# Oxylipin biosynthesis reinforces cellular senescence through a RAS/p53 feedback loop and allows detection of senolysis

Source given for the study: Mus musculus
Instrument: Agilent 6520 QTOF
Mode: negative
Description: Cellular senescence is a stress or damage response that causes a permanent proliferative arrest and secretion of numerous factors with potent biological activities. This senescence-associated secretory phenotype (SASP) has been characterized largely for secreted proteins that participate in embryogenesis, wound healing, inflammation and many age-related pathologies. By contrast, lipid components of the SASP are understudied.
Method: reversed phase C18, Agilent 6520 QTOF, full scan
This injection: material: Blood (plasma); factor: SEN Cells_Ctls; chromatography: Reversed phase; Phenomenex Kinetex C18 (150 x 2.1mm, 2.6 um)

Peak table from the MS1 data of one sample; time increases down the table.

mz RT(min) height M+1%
717.571 30.72 1.3e3 -
867.590 30.72 1.1e3 -
758.551 30.72 8.1e2 -
656.427 30.72 7.7e2 -
551.507 30.74 1.3e3 -
757.596 30.74 8.9e2 -
171.101 30.75 1.8e3 -
351.320 30.75 1.6e3 -
197.152 30.75 1.4e3 -
495.437 30.75 9.2e2 -
870.607 30.77 1.7e3 -
813.556 30.77 1.3e3 -
780.580 30.77 1.3e3 -
709.495 30.77 1.2e3 -
724.542 30.77 1.0e3 -
889.588 30.77 8.1e2 -
777.441 30.79 1.4e3 -
151.108 30.79 1.0e3 -
179.105 30.80 1.1e3 -
565.511 30.80 1.0e3 -
496.265 30.80 8.6e2 -
579.526 30.82 2.3e3 43
863.626 30.82 2.1e3 -
739.532 30.82 1.8e3 -
887.570 30.82 1.6e3 -
753.561 30.82 1.6e3 -
813.537 30.82 1.5e3 -
693.594 30.82 1.3e3 -
905.649 30.82 1.1e3 -
781.568 30.82 1.0e3 -
835.682 30.82 8.6e2 -
794.571 30.84 2.2e3 -
211.133 30.84 1.5e3 -
479.426 30.84 1.0e3 -
1055.954 30.85 2.0e3 -
661.602 30.85 1.0e3 -
313.080 30.87 2.2e3 -
654.253 30.87 2.2e3 -
765.553 30.87 2.0e3 -
840.573 30.87 1.6e3 -
321.174 30.87 1.5e3 -
390.311 30.87 1.5e3 -
1055.934 30.87 1.4e3 -
768.864 30.87 1.3e3 -
866.587 30.87 1.2e3 -
679.575 30.87 1.1e3 -
770.865 30.87 7.7e2 -
339.326 30.89 2.3e3 -
888.584 30.89 9.8e2 -
151.077 30.90 1.1e3 -
655.431 30.92 2.0e3 -
830.597 30.92 1.4e3 -
709.543 30.92 1.2e3 -
723.539 30.92 1.2e3 -
656.422 30.92 1.2e3 -
185.962 30.94 1.0e3 -
852.621 30.94 9.6e2 -
143.068 30.95 1.6e3 -
591.531 30.95 9.6e2 -
133.054 30.95 9.2e2 -
167.103 30.95 8.9e2 -
740.534 30.95 8.6e2 -
758.573 30.97 1.9e3 -
887.565 30.97 1.3e3 -
936.579 30.97 1.2e3 -
817.568 30.97 1.2e3 -
608.248 30.97 1.2e3 -
693.562 30.97 1.2e3 -
271.146 30.97 1.2e3 -
871.580 30.97 1.0e3 -
841.964 30.97 9.2e2 -
110.984 30.99 1.9e3 -
823.645 30.99 1.4e3 -
556.001 30.99 9.6e2 -
769.557 31.00 1.7e3 -
195.132 31.00 1.7e3 -
677.593 31.00 1.3e3 -
593.519 31.00 1.2e3 -
1122.012 31.00 1.1e3 -
616.471 31.00 1.1e3 -
863.616 31.02 1.8e3 -
854.598 31.02 1.6e3 -
288.996 31.02 1.5e3 -
533.387 31.02 1.5e3 -
827.580 31.02 1.3e3 -
791.669 31.02 9.9e2 -
411.321 31.02 9.5e2 -
802.578 31.02 9.1e2 -
791.549 31.04 1.7e3 -
465.440 31.04 1.1e3 -
713.593 31.04 1.0e3 -
236.110 31.04 8.4e2 -
563.522 31.06 1.4e3 -
137.094 31.06 1.2e3 -
89.031 31.06 1.2e3 -
165.125 31.06 9.9e2 -
98.037 31.06 9.4e2 -
824.577 31.07 1.9e3 -
865.595 31.07 1.5e3 -
869.606 31.07 1.4e3 -
831.586 31.07 1.3e3 -
989.766 31.07 9.1e2 -
698.555 31.09 2.3e3 -
691.593 31.09 1.1e3 -
169.088 31.11 2.3e3 -
167.105 31.11 1.0e3 -
432.340 31.11 9.4e2 -
282.251 31.11 9.4e2 -
93.031 31.11 8.7e2 -
655.422 31.12 2.1e3 -
847.669 31.12 1.7e3 -
666.299 31.12 1.3e3 -
757.593 31.12 1.1e3 -
959.746 31.12 1.1e3 -
837.594 31.12 1.0e3 -
873.569 31.12 9.8e2 -
875.714 31.12 9.4e2 -
835.668 31.12 8.7e2 -
297.241 31.14 1.6e3 -
211.133 31.14 1.2e3 -
181.156 31.14 1.0e3 -
165.089 31.14 9.3e2 -
996.076 31.14 9.0e2 -
157.050 31.16 1.5e3 -
223.163 31.16 1.3e3 -
850.588 31.17 2.1e3 -
777.434 31.17 1.7e3 -
321.171 31.17 1.7e3 -
758.578 31.17 1.4e3 -
221.106 31.17 1.3e3 -
821.626 31.17 1.3e3 -
869.618 31.17 1.3e3 -
849.652 31.17 1.2e3 -
227.195 31.17 1.0e3 -
983.021 31.17 9.4e2 -
173.080 31.17 9.4e2 -
195.139 31.19 1.4e3 -
224.028 31.19 9.6e2 -
169.157 31.19 7.9e2 -
183.066 31.21 1.1e3 -
1122.008 31.21 1.1e3 -
101.023 31.21 8.8e2 -
704.601 31.22 1.6e3 -
587.318 31.22 1.6e3 -
855.593 31.22 1.3e3 -
780.572 31.22 1.2e3 -
549.517 31.22 1.2e3 -
733.479 31.22 1.0e3 -
663.591 31.22 9.8e2 -
935.742 31.22 8.9e2 -
677.593 31.24 1.2e3 -
693.595 31.24 1.1e3 -
98.032 31.24 8.8e2 -
143.068 31.26 1.6e3 -
715.055 31.26 1.6e3 -
608.244 31.26 1.3e3 -
151.110 31.26 1.1e3 -
713.599 31.26 1.1e3 -
796.578 31.26 9.5e2 -
605.533 31.26 7.7e2 -
779.582 31.27 2.3e3 -
688.521 31.27 2.2e3 -
832.548 31.27 1.5e3 -
707.576 31.27 1.1e3 -
257.173 31.29 1.6e3 -
179.106 31.29 1.2e3 -
832.570 31.29 1.0e3 -
432.338 31.29 8.1e2 -
304.236 31.31 1.5e3 -
436.287 31.31 1.1e3 -
109.028 31.31 9.6e2 -
718.549 31.31 8.6e2 -
460.344 31.32 1.6e3 -
297.230 31.32 1.4e3 -
842.581 31.32 1.3e3 -
781.573 31.32 1.3e3 -
187.062 31.32 1.2e3 -
835.536 31.32 1.2e3 -
656.427 31.32 9.0e2 -
221.153 31.34 1.5e3 -
577.515 31.34 1.4e3 -
509.410 31.34 1.1e3 -
756.557 31.36 1.6e3 -
282.250 31.36 1.3e3 -
579.517 31.36 1.1e3 -
167.138 31.36 1.0e3 -
787.535 31.36 7.9e2 -
121.064 31.36 7.8e2 -
384.933 31.38 2.1e3 -
760.512 31.38 2.0e3 -
739.352 31.38 1.6e3 -
820.591 31.38 1.5e3 -
723.521 31.38 1.5e3 -
734.514 31.38 1.2e3 -
923.683 31.38 1.0e3 -
770.546 31.38 8.9e2 -
709.942 31.38 8.8e2 -
243.140 31.38 7.8e2 -
734.524 31.39 1.1e3 -
741.544 31.39 1.0e3 -
